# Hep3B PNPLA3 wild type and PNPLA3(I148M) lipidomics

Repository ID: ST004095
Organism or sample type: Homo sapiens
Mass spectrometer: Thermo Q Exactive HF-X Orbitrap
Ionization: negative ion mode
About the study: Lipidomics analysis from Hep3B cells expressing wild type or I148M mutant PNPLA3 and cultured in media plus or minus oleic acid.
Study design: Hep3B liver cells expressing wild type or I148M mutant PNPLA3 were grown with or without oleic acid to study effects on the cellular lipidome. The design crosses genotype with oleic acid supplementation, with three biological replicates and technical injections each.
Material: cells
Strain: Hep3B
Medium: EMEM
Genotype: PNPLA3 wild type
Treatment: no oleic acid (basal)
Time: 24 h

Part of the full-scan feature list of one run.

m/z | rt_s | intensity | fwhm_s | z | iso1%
698.513 | 743 | 7.2e4 | 9 | - | -
864.499 | 743 | 4.6e4 | 11 | - | -
264.934 | 743 | 4.5e4 | 17 | - | -
316.948 | 743 | 4.0e4 | 12 | - | -
229.108 | 743 | 3.6e4 | 13 | - | -
755.543 | 744 | 2.8e5 | 9 | 1 | 45
812.581 | 744 | 2.7e5 | 11 | - | -
242.943 | 744 | 2.0e5 | 30 | - | -
713.513 | 744 | 6.5e4 | 9 | - | -
910.579 | 744 | 4.4e4 | 6 | - | -
724.530 | 745 | 9.0e4 | 8 | 1 | 52
226.966 | 745 | 5.4e4 | 26 | - | -
965.553 | 745 | 4.7e4 | 15 | - | -
690.507 | 745 | 4.2e4 | 14 | - | -
243.160 | 745 | 3.6e4 | 14 | - | -
732.483 | 745 | 3.4e4 | 10 | - | -
1207.768 | 746 | 1.8e5 | 6 | 1 | 74
795.635 | 746 | 9.8e4 | 36 | - | -
836.586 | 746 | 3.8e4 | 6 | - | -
911.573 | 746 | 9.2e4 | 6 | 1 | 46
1462.876 | 746 | 5.4e4 | 6 | - | -
808.511 | 748 | 1.8e5 | 8 | - | -
981.570 | 748 | 1.2e5 | 4 | - | -
562.520 | 748 | 1.2e5 | 5 | - | -
905.559 | 748 | 6.4e4 | 4 | - | -
598.497 | 748 | 6.0e4 | 5 | - | -
440.419 | 748 | 6.0e4 | 26 | - | -
946.580 | 748 | 1.6e5 | 6 | 1 | 46
1614.165 | 750 | 2.4e5 | 7 | - | -
1509.156 | 750 | 2.2e5 | 4 | 1 | 105
762.567 | 750 | 1.6e5 | 11 | - | -
1612.153 | 750 | 1.4e5 | 3 | - | -
820.586 | 750 | 1.2e5 | 3 | - | -
772.270 | 751 | 3.2e5 | 8 | - | -
1580.108 | 751 | 2.0e5 | 5 | 1 | 111
892.541 | 751 | 1.6e5 | 6 | - | -
862.521 | 751 | 1.6e5 | 4 | - | -
1474.085 | 751 | 1.3e5 | 5 | - | -
1606.123 | 753 | 2.7e5 | 10 | 1 | 94
955.556 | 753 | 1.7e5 | 4 | - | -
1648.140 | 754 | 2.2e5 | 3 | - | -
1640.179 | 754 | 1.4e5 | 8 | 1 | 89
1536.176 | 754 | 1.4e5 | 9 | - | -
1524.101 | 756 | 3.1e5 | 9 | 1 | 107
747.564 | 756 | 1.8e5 | 17 | - | -
795.554 | 757 | 2.6e5 | 19 | - | -
809.593 | 757 | 2.0e5 | 15 | - | -
807.541 | 757 | 1.9e5 | 12 | - | -
744.523 | 757 | 1.6e5 | 6 | - | -
302.828 | 758 | 1.6e5 | 10 | - | -
918.555 | 759 | 2.7e5 | 16 | 1 | 81
744.594 | 759 | 1.7e5 | 7 | - | -
727.648 | 759 | 1.4e5 | 7 | - | -
201.395 | 760 | 2.3e5 | 18 | - | -
797.925 | 760 | 2.9e5 | 13 | - | -
888.537 | 760 | 2.5e5 | 10 | - | -
811.310 | 760 | 2.3e5 | 12 | - | -
886.610 | 760 | 2.0e5 | 6 | - | -
201.400 | 760 | 1.9e5 | 20 | - | -
812.283 | 761 | 2.6e5 | 17 | - | -
798.959 | 761 | 2.4e5 | 19 | - | -
249.978 | 761 | 1.3e5 | 18 | - | -
796.549 | 762 | 2.2e5 | 17 | - | -
1634.146 | 762 | 2.1e5 | 13 | - | -
1598.137 | 762 | 1.3e5 | 5 | - | -
963.628 | 763 | 2.0e5 | 11 | - | -
777.634 | 763 | 1.6e5 | 15 | - | -
941.553 | 763 | 1.5e5 | 13 | - | -
425.400 | 763 | 1.5e5 | 17 | - | -
805.999 | 765 | 3.0e5 | 7 | - | -
816.574 | 765 | 1.6e5 | 20 | - | -
1002.520 | 765 | 1.2e5 | 7 | - | -
805.185 | 765 | 1.2e5 | 4 | - | -
940.551 | 766 | 3.1e5 | 26 | - | -
1624.145 | 767 | 1.3e5 | 7 | - | -
1658.155 | 767 | 1.1e5 | 6 | - | -
207.648 | 767 | 8.2e4 | 10 | - | -
846.481 | 768 | 2.7e5 | 9 | 1 | 61
888.577 | 768 | 2.3e5 | 11 | - | -
652.515 | 768 | 1.6e5 | 5 | - | -
1544.089 | 768 | 1.4e5 | 6 | - | -
1450.084 | 768 | 2.0e5 | 12 | - | -
716.160 | 768 | 1.7e5 | 6 | - | -
852.498 | 768 | 1.4e5 | 6 | - | -
1617.183 | 768 | 1.1e5 | 11 | - | -
1434.052 | 769 | 2.6e5 | 6 | - | -
214.453 | 769 | 2.4e5 | 13 | - | -
1571.108 | 769 | 1.4e5 | 8 | - | -
1505.126 | 769 | 1.4e5 | 10 | - | -
281.249 | 769 | 1.2e5 | 10 | - | -
1460.070 | 770 | 2.9e5 | 10 | 1 | 81
771.574 | 770 | 2.8e5 | 19 | - | -
710.969 | 770 | 1.7e5 | 7 | - | -
1530.138 | 770 | 1.2e5 | 10 | - | -
966.567 | 770 | 1.0e5 | 10 | - | -
860.592 | 771 | 3.0e5 | 7 | 1 | 52
882.614 | 771 | 2.8e5 | 26 | - | -
722.148 | 771 | 1.7e5 | 9 | - | -
800.547 | 771 | 1.6e5 | 8 | - | -
748.472 | 771 | 1.5e5 | 4 | - | -
